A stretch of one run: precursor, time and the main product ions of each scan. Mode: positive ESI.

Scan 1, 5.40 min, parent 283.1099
# m/e intensity
1 93.0573 540
2 94.0608 830
3 102.0382 590
4 107.0572 800
5 149.0578 500
6 158.0538 550
7 263.0817 500
8 267.1015 700
9 269.0431 560
10 281.0802 1000

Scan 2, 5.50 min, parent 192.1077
# m/e intensity
1 98.0569 412
2 99.0581 50
3 103.0486 62
4 108.0509 65
5 126.0851 65
6 128.1061 1000
7 129.1074 137
8 131.0591 63
9 149.1241 62
10 175.0510 128

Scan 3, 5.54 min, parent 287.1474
# m/e intensity
1 103.0538 38
2 109.0838 41
3 110.0584 38
4 122.0692 72
5 123.0773 65
6 139.0958 69
7 146.0633 45
8 271.1046 82
9 285.1352 56
10 287.1495 1000

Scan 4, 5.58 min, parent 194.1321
# m/e intensity
1 95.0576 268
2 98.0541 245
3 106.0254 561
4 107.0554 586
5 121.0766 323
6 128.1039 770
7 133.0730 432
8 149.1064 1000
9 175.0470 245
10 177.1234 250

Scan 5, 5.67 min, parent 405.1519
# m/e intensity
1 270.0845 69
2 288.0928 108
3 316.1060 63
4 346.1186 183
5 347.1167 71
6 356.1016 129
7 357.0991 69
8 385.1841 161
9 403.2024 87
10 405.1538 1000

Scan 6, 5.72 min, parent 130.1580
# m/e intensity
1 76.4372 289
2 101.8677 378
3 106.5237 1000

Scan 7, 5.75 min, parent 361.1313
# m/e intensity
1 91.0537 109
2 107.0554 280
3 261.1284 169
4 297.1132 98
5 299.0851 93
6 315.0485 121
7 333.0581 546
8 344.1085 147
9 359.1522 268
10 361.1365 1000

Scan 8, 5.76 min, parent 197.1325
# m/e intensity
1 94.0394 73
2 97.0363 114
3 98.0591 192
4 100.0717 1000
5 106.0718 117
6 107.0536 87
7 110.0543 76
8 112.0279 101
9 124.1107 645
10 154.0726 227

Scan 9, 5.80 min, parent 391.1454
# m/e intensity
1 124.1182 155
2 260.1356 216
3 271.1109 157
4 279.1332 145
5 289.1189 492
6 290.1111 149
7 331.1347 193
8 349.1416 1000
9 350.1513 165
10 373.1220 193

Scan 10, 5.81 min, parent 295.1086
# m/e intensity
1 91.0506 836
2 92.0518 183
3 103.0513 1000
4 106.0609 260
5 120.0535 191
6 128.0576 205
7 130.0659 223
8 131.0524 287
9 293.1749 176
10 295.1107 300

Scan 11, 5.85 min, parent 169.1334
# m/e intensity
1 92.0303 213
2 97.0244 173
3 102.0483 120
4 107.0573 164
5 108.0478 142
6 111.0398 182
7 115.0521 1000
8 116.0664 204
9 121.0738 160
10 143.0535 173

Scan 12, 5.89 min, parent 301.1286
# m/e intensity
1 94.0614 53
2 103.0532 106
3 115.0571 148
4 130.0652 823
5 131.0685 103
6 142.0569 48
7 283.1121 72
8 284.1040 625
9 285.1203 1000
10 299.1290 56

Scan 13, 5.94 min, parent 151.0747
# m/e intensity
1 91.0514 385
2 94.0511 475
3 107.0471 1000
4 108.0830 484
5 109.0702 262
6 117.0469 344
7 120.8802 66
8 123.0861 172

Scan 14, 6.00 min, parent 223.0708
# m/e intensity
1 91.0464 892
2 102.0406 514
3 105.0579 667
4 106.0411 874
5 107.0618 784
6 111.0609 514
7 117.0560 676
8 126.0163 1000
9 188.0658 505
10 208.0802 568

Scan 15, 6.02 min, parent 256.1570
# m/e intensity
1 91.0465 327
2 105.0720 349
3 119.0586 203
4 121.0672 246
5 124.1097 281
6 126.0322 217
7 154.0619 246
8 168.0998 203
9 254.1219 324
10 256.1535 1000

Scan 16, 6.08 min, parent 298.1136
# m/e intensity
1 115.0491 398
2 120.0407 398
3 122.0518 406
4 130.0662 390
5 253.1038 651
6 262.0695 466
7 280.0979 578
8 281.1023 1000
9 282.0977 406
10 283.1537 398

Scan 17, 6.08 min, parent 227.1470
# m/e intensity
1 101.0585 336
2 113.0690 1000
3 114.0628 588
4 115.0484 780
5 123.0260 384
6 130.0672 336
7 136.0987 274
8 154.0674 855
9 181.0764 437
10 182.0817 289

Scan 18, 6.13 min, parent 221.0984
# m/e intensity
1 104.0482 1000
2 105.0446 403
3 107.0362 847
4 108.0426 806
5 109.0467 549
6 118.0532 382
7 120.0425 434
8 131.0595 611
9 159.0516 575
10 188.0608 554

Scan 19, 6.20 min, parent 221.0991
# m/e intensity
1 104.0476 1000
2 107.0368 574
3 108.0470 618
4 109.0509 610
5 117.0518 358
6 118.0478 623
7 120.0403 493
8 131.0593 489
9 159.0573 359
10 160.0532 374

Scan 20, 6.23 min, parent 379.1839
# m/e intensity
1 108.0429 207
2 114.0885 219
3 120.0827 178
4 121.0587 264
5 147.0878 679
6 247.1539 390
7 347.1316 212
8 360.1123 212
9 362.1093 191
10 377.1361 1000

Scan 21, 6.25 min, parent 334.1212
# m/e intensity
1 113.0341 210
2 115.0469 64
3 130.0623 322
4 141.0655 98
5 270.1241 1000
6 271.1242 63
7 317.1140 125
8 318.0704 211
9 319.0724 65
10 332.1504 72

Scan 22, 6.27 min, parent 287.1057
# m/e intensity
1 116.0490 27
2 122.0558 48
3 251.1063 16
4 256.0532 48
5 269.1265 207
6 270.1359 38
7 271.0706 220
8 272.0818 317
9 273.0849 56
10 287.1039 1000

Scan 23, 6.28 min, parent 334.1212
# m/e intensity
1 113.0326 113
2 130.0678 166
3 270.1245 1000
4 271.1228 166
5 288.1721 51
6 293.1013 66
7 300.1156 68
8 317.1169 54
9 318.0668 176
10 332.1544 152

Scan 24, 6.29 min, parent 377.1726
# m/e intensity
1 117.0551 165
2 147.0907 1000
3 247.1399 443
4 289.1234 348
5 314.0940 155
6 315.0968 272
7 342.0924 334
8 343.0884 464
9 344.0897 212
10 359.1647 225

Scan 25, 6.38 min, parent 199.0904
# m/e intensity
1 126.0436 378
2 127.0516 1000
3 128.0487 785
4 129.0447 402
5 145.0654 188
6 146.0608 181
7 153.0577 302
8 154.0651 719
9 155.0615 902
10 181.0774 784

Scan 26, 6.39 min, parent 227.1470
# m/e intensity
1 86.0642 291
2 98.0516 206
3 111.0908 227
4 114.0635 1000
5 124.1102 397
6 125.0773 202
7 126.1233 260
8 136.1088 293
9 153.1429 373
10 227.1432 413

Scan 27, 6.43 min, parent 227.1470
# m/e intensity
1 86.0599 200
2 94.0607 296
3 96.0439 233
4 97.0388 250
5 98.0412 341
6 111.0901 280
7 114.0667 1000
8 124.1114 228
9 136.1104 610
10 153.1369 664

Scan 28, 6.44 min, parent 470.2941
# m/e intensity
1 86.0578 58
2 114.0878 166
3 124.1106 85
4 130.0639 1000
5 131.0662 47
6 153.1399 41
7 181.0763 51
8 227.1365 214
9 304.0941 41
10 468.1886 81

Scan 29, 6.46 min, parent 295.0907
# m/e intensity
1 106.0075 52
2 121.0269 54
3 123.0277 30
4 151.0246 27
5 249.0886 204
6 250.0874 49
7 263.0674 217
8 264.0736 30
9 277.0875 68
10 295.0921 1000

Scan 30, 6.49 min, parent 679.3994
# m/e intensity
1 227.1432 263
2 272.0745 249
3 295.1033 302
4 299.0732 459
5 339.1308 297
6 354.1297 239
7 437.0998 359
8 452.1186 464
9 453.2603 1000
10 454.2240 273

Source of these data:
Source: Bacteria (unidentified marine isolate)
Instrument: micrOTOF-Q II
Material: bacterial culture extract
Extract: ethyl acetate
Insecticidal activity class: C
Method: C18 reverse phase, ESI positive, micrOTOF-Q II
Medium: A1 liquid medium
Project: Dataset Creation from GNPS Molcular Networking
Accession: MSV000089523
